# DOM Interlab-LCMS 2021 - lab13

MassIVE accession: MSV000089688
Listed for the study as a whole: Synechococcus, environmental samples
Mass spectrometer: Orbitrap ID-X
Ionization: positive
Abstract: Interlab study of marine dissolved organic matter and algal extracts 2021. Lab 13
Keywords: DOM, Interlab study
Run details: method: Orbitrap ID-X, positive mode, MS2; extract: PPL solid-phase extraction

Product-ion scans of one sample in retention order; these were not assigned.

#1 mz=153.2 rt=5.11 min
mass <- c(55.1, 55.1, 67.1, 71.1, 79.1, 83.1, 83.2, 91.1, 93.2, 95.1, 107.2, 109.2, 111.2, 117.2, 125.2, 135.2, 153.2)
h <- c(16, 11, 28, 10, 39, 8, 16, 20, 95, 52, 63, 6, 21, 9, 5, 100, 68)

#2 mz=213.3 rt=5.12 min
mass <- c(71.1, 91.1, 93.2, 95.1, 97.2, 99.1, 105.2, 107.2, 117.2, 131.2, 135.2, 149.2, 159.2, 177.3, 195.3, 213.3)
h <- c(25, 61, 11, 38, 6, 100, 4, 7, 5, 19, 24, 29, 6, 54, 30, 8)

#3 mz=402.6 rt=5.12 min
mass <- c(87.1, 89.1, 103.1, 131.2, 133.2, 147.2, 177.3, 321.4, 321.5, 335.4, 339.4, 349.5, 367.5, 367.5, 385.5, 385.6, 402.6, 402.6)
h <- c(28, 60, 100, 11, 48, 12, 17, 9, 12, 5, 10, 17, 13, 24, 9, 47, 22, 23)

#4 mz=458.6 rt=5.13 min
mass <- c(359.5, 363.5, 373.5, 377.5, 387.5, 387.5, 391.5, 395.5, 405.5, 405.6, 409.5, 423.5, 423.5, 423.6, 424.6, 441.5, 441.6, 442.5, 458.6, 458.6, 458.7)
h <- c(25, 28, 22, 37, 22, 20, 26, 46, 68, 29, 23, 14, 100, 46, 23, 9, 58, 19, 24, 39, 17)

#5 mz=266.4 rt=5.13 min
mass <- c(97.2, 101.2, 122.2, 139.2, 173.5, 174.3, 182.3, 195.3, 206.3, 206.3, 234.3, 234.3, 248.4, 266.4, 266.4, 266.4, 266.5)
h <- c(4, 4, 6, 3, 5, 4, 4, 63, 4, 4, 4, 10, 11, 19, 100, 17, 15)

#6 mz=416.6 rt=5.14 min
mass <- c(289.4, 303.4, 317.4, 321.4, 331.4, 335.4, 349.4, 353.5, 363.5, 363.5, 367.5, 381.5, 381.5, 381.5, 399.5, 399.6, 416.6, 416.6, 416.6, 416.7)
h <- c(10, 20, 27, 23, 11, 47, 23, 44, 52, 28, 22, 15, 100, 36, 50, 20, 23, 30, 57, 24)

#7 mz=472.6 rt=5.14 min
mass <- c(89.1, 155.2, 173.3, 359.4, 359.5, 373.5, 373.5, 375.5, 377.5, 391.5, 405.5, 405.5, 409.5, 409.6, 419.5, 419.5, 437.5, 437.6, 437.6, 438.6, 455.6, 455.7, 472.6, 472.7, 472.7)
h <- c(34, 13, 49, 13, 33, 15, 32, 42, 18, 50, 19, 29, 29, 32, 24, 82, 44, 100, 41, 37, 56, 37, 32, 34, 15)

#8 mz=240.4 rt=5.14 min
mass <- c(59.1, 103.2, 147.2, 208.3, 223.4, 240.3)
h <- c(100, 90, 15, 6, 14, 5)

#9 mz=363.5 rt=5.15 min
mass <- c(173.5, 213.3, 214.3, 287.4, 288.4, 303.4, 313.5, 319.5, 331.5, 332.5, 345.5, 346.5, 363.5, 363.5, 363.6, 363.6)
h <- c(6, 11, 5, 100, 15, 6, 6, 6, 42, 6, 9, 6, 7, 82, 54, 18)

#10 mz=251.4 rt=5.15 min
mass <- c(59.1, 120.2, 121.2, 163.2, 180.3, 191.3, 219.3, 251.4, 251.4)
h <- c(5, 100, 5, 4, 89, 9, 5, 14, 5)

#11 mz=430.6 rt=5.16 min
mass <- c(317.4, 331.4, 335.4, 335.4, 349.5, 359.5, 363.5, 367.5, 377.5, 377.5, 381.5, 381.5, 395.5, 395.5, 413.6, 430.6, 430.6, 430.6)
h <- c(24, 22, 13, 33, 47, 22, 23, 30, 61, 22, 9, 21, 29, 100, 49, 25, 31, 39)

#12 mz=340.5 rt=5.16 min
mass <- c(88.1, 139.2, 173.5, 175.3, 203.3, 223.3, 277.4, 280.4, 305.4, 308.4, 322.4, 322.6, 323.4, 323.5, 340.5, 340.5, 340.5, 340.6)
h <- c(53, 17, 13, 18, 27, 8, 11, 13, 13, 13, 16, 20, 11, 15, 32, 100, 89, 19)

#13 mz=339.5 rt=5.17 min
mass <- c(88.1, 139.2, 175.3, 203.3, 223.3, 234.3, 262.4, 276.4, 280.4, 280.4, 290.4, 307.4, 308.4, 321.5, 322.4, 339.5, 339.5, 339.6)
h <- c(35, 14, 14, 22, 8, 15, 21, 17, 14, 15, 19, 29, 23, 24, 48, 79, 100, 27)

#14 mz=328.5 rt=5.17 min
mass <- c(59.1, 89.1, 117.2, 133.2, 161.2, 177.3, 311.5, 328.5)
h <- c(20, 26, 100, 14, 7, 6, 21, 17)

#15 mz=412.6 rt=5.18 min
mass <- c(103.1, 127.2, 149.2, 173.5, 197.2, 331.4, 335.4, 349.5, 359.5, 377.5, 377.5, 380.5, 394.5, 394.5, 394.6, 395.5, 396.5, 412.6, 412.6, 412.6)
h <- c(32, 18, 13, 25, 15, 38, 21, 44, 48, 90, 29, 24, 20, 30, 21, 70, 31, 69, 100, 48)

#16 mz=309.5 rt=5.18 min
mass <- c(59.1, 102.2, 120.2, 150.2, 162.2, 249.4, 263.4, 264.4, 277.4, 277.4, 278.4, 291.5, 292.4, 309.5, 309.5, 309.5)
h <- c(16, 26, 100, 9, 51, 19, 8, 9, 17, 21, 9, 9, 18, 66, 75, 14)

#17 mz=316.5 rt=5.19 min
mass <- c(84.1, 86.2, 88.2, 140.2, 173.5, 199.4, 200.2, 221.3, 224.3, 242.4, 253.4, 257.3, 281.4, 299.4, 316.4, 316.5, 316.5, 316.5, 316.5)
h <- c(8, 25, 9, 6, 8, 8, 7, 7, 7, 11, 8, 3, 12, 7, 7, 31, 13, 100, 14)

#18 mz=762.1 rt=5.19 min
mass <- c(90.0, 99.1, 116.2, 126.2, 127.2, 129.0, 130.9, 138.2, 142.2, 144.2, 146.3, 146.8, 146.9, 146.9, 168.2, 173.5, 183.2, 186.3, 187.3, 197.9, 253.4, 275.4, 290.5, 301.4, 330.5, 331.5, 420.9, 422.1, 433.7, 576.9, 762.1)
h <- c(4, 5, 8, 10, 6, 6, 6, 23, 40, 15, 9, 6, 10, 7, 12, 15, 7, 15, 100, 8, 15, 14, 38, 25, 50, 11, 9, 8, 19, 17, 92)

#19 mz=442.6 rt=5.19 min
mass <- c(155.2, 331.4, 331.4, 335.4, 345.5, 359.5, 363.5, 363.5, 373.5, 377.5, 377.5, 381.5, 381.5, 391.5, 391.5, 395.5, 409.5, 409.6, 427.5, 427.6)
h <- c(13, 17, 24, 28, 23, 23, 45, 39, 26, 27, 23, 48, 26, 46, 74, 27, 100, 92, 47, 42)

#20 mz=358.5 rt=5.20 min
mass <- c(89.1, 133.2, 136.2, 173.5, 178.2, 196.3, 263.4, 277.4, 295.4, 305.4, 305.4, 323.4, 323.5, 341.5, 341.6, 358.5, 358.6)
h <- c(25, 17, 15, 7, 6, 8, 8, 10, 10, 9, 7, 20, 7, 14, 14, 8, 100)

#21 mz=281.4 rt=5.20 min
mass <- c(74.1, 103.1, 120.2, 122.2, 124.2, 180.3, 208.3, 218.3, 221.3, 236.4, 249.3, 249.4, 253.4, 264.4, 281.4, 281.4, 281.5, 281.5)
h <- c(21, 5, 46, 12, 12, 59, 12, 5, 18, 15, 10, 15, 13, 11, 19, 100, 28, 12)

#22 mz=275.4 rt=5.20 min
mass <- c(84.1, 86.2, 130.2, 146.3, 175.3, 184.3, 198.3, 212.3, 257.4, 258.4, 275.4, 275.4)
h <- c(34, 100, 8, 76, 17, 6, 6, 9, 10, 15, 13, 13)

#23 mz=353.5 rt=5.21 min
mass <- c(85.1, 173.5, 276.4, 303.4, 304.4, 319.4, 321.4, 321.5, 322.4, 335.5, 335.5, 336.4, 336.5, 337.5, 353.5, 353.5, 353.6)
h <- c(6, 11, 15, 17, 13, 14, 15, 24, 11, 16, 14, 18, 29, 14, 17, 100, 60)

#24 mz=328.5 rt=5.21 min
mass <- c(59.1, 89.1, 117.2, 133.2, 161.2, 177.3, 254.4, 293.4, 293.4, 311.5, 328.5, 328.5, 328.5, 328.5)
h <- c(17, 26, 100, 15, 7, 5, 4, 4, 6, 28, 14, 9, 13, 12)

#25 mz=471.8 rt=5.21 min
mass <- c(69.1, 87.1, 89.1, 99.1, 111.2, 114.2, 133.2, 155.2, 227.4, 228.4, 245.4, 358.6, 377.5, 391.5, 405.5, 419.5, 419.5, 419.6, 437.5, 437.6, 453.8, 455.6, 455.7, 471.7, 471.7, 471.8)
h <- c(4, 9, 15, 8, 8, 7, 12, 5, 6, 7, 6, 12, 3, 9, 3, 5, 14, 6, 8, 17, 6, 8, 45, 7, 3, 100)

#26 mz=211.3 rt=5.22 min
mass <- c(55.1, 83.1, 91.1, 94.2, 95.1, 105.2, 109.2, 111.2, 115.1, 119.2, 119.2, 123.2, 123.2, 129.1, 147.2, 151.2, 165.3, 179.2, 193.3, 211.3)
h <- c(22, 16, 20, 18, 26, 20, 21, 27, 8, 24, 20, 5, 20, 6, 35, 33, 100, 16, 60, 29)

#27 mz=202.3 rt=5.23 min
mass <- c(142.2, 143.2, 145.2, 160.2, 170.2, 202.3)
h <- c(5, 9, 7, 100, 10, 19)

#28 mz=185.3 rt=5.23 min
mass <- c(55.1, 67.1, 79.1, 83.1, 85.0, 93.2, 97.2, 103.1, 107.2, 107.2, 111.2, 125.2, 126.1, 135.2, 144.1, 149.2, 153.2, 167.3, 173.5, 185.3, 185.3, 185.3)
h <- c(20, 6, 14, 11, 55, 7, 100, 10, 6, 6, 35, 73, 6, 7, 7, 9, 17, 8, 7, 7, 7, 7)

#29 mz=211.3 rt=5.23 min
mass <- c(55.1, 69.1, 94.2, 95.1, 105.2, 109.2, 111.2, 115.1, 119.2, 119.2, 129.1, 137.2, 147.2, 151.2, 165.3, 179.2, 193.3, 195.3, 211.3, 211.4)
h <- c(7, 5, 62, 19, 14, 13, 12, 5, 100, 11, 6, 11, 15, 21, 38, 15, 28, 34, 16, 13)

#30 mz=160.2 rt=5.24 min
mass <- c(64.4, 73.2, 76.0, 104.9, 109.5, 109.8, 114.2, 117.2, 132.2, 135.2, 142.2, 144.2, 145.2, 157.2, 160.2, 160.3)
h <- c(3, 2, 3, 3, 3, 3, 5, 8, 9, 3, 4, 20, 32, 3, 100, 4)

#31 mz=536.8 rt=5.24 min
mass <- c(116.2, 126.2, 127.2, 138.2, 144.2, 146.8, 146.9, 168.2, 176.3, 186.3, 202.3, 204.3, 212.3, 219.3, 228.3, 237.8, 283.2, 299.4, 300.4, 301.4, 319.5, 329.5, 361.5, 433.5, 461.0, 493.7, 501.6, 502.7, 518.7, 519.7, 519.7, 520.7, 520.7, 536.7, 536.8, 536.8)
h <- c(32, 21, 8, 78, 30, 11, 11, 26, 100, 27, 20, 15, 36, 17, 8, 8, 9, 26, 8, 35, 15, 27, 27, 8, 7, 10, 17, 8, 17, 28, 14, 14, 25, 45, 31, 21)

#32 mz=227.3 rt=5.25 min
mass <- c(107.2, 139.2, 153.2, 167.2)
h <- c(86, 5, 31, 100)

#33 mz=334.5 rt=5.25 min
mass <- c(130.2, 173.5, 176.3, 182.3, 190.3, 288.5, 293.4, 303.4, 316.5, 317.4, 317.5, 317.5, 334.5, 334.5, 334.5, 334.6)
h <- c(2, 2, 2, 4, 2, 1, 1, 3, 13, 2, 2, 2, 3, 9, 100, 6)

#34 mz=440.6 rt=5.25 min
mass <- c(299.4, 359.5, 359.5, 363.5, 373.5, 377.5, 387.5, 387.5, 391.5, 405.5, 405.5, 405.6, 422.6, 423.5, 423.6, 424.5, 440.6, 440.6, 440.7, 440.7)
h <- c(24, 37, 25, 25, 14, 42, 35, 45, 24, 13, 100, 63, 46, 94, 46, 33, 68, 86, 72, 13)

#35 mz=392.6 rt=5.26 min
mass <- c(173.5, 257.4, 297.4, 318.4, 335.5, 345.5, 350.5, 360.5, 361.5, 363.5, 363.5, 377.5, 377.5, 378.5, 378.5, 379.5)
h <- c(56, 39, 36, 47, 36, 33, 34, 36, 65, 100, 77, 86, 59, 84, 98, 70)

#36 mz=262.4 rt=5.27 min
mass <- c(69.1, 86.2, 148.2, 149.2, 167.2, 173.3, 174.2, 199.3, 202.3, 216.3, 217.3, 220.3, 234.4, 262.4, 262.4)
h <- c(12, 11, 3, 14, 2, 4, 5, 5, 18, 4, 42, 23, 16, 100, 2)

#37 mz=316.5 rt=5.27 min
mass <- c(173.5, 186.3, 215.2, 216.3, 242.4, 275.4, 280.5, 281.4, 298.5, 299.4, 316.5, 316.5, 316.5, 316.5)
h <- c(1, 3, 1, 6, 4, 1, 2, 2, 1, 1, 100, 13, 1, 2)

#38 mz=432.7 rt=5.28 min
mass <- c(87.1, 89.1, 133.2, 177.3, 221.4, 371.6, 415.7, 416.7, 432.7)
h <- c(5, 100, 74, 25, 6, 5, 74, 12, 6)

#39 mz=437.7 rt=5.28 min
mass <- c(120.2, 173.5, 180.3, 357.5, 392.5, 403.5, 405.6, 406.5, 406.6, 419.6, 419.6, 420.5, 420.6, 421.6, 437.6, 437.6, 437.7, 437.7)
h <- c(1, 3, 1, 1, 1, 3, 1, 1, 1, 2, 3, 3, 3, 4, 4, 12, 100, 2)

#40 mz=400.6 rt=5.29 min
mass <- c(259.4, 273.4, 287.4, 301.4, 305.4, 319.4, 319.4, 333.4, 337.5, 347.5, 347.5, 351.5, 365.4, 365.5, 365.5, 382.7, 383.5, 400.6, 400.6, 400.7)
h <- c(30, 36, 27, 28, 29, 12, 49, 25, 46, 62, 26, 34, 25, 100, 42, 52, 57, 33, 48, 46)
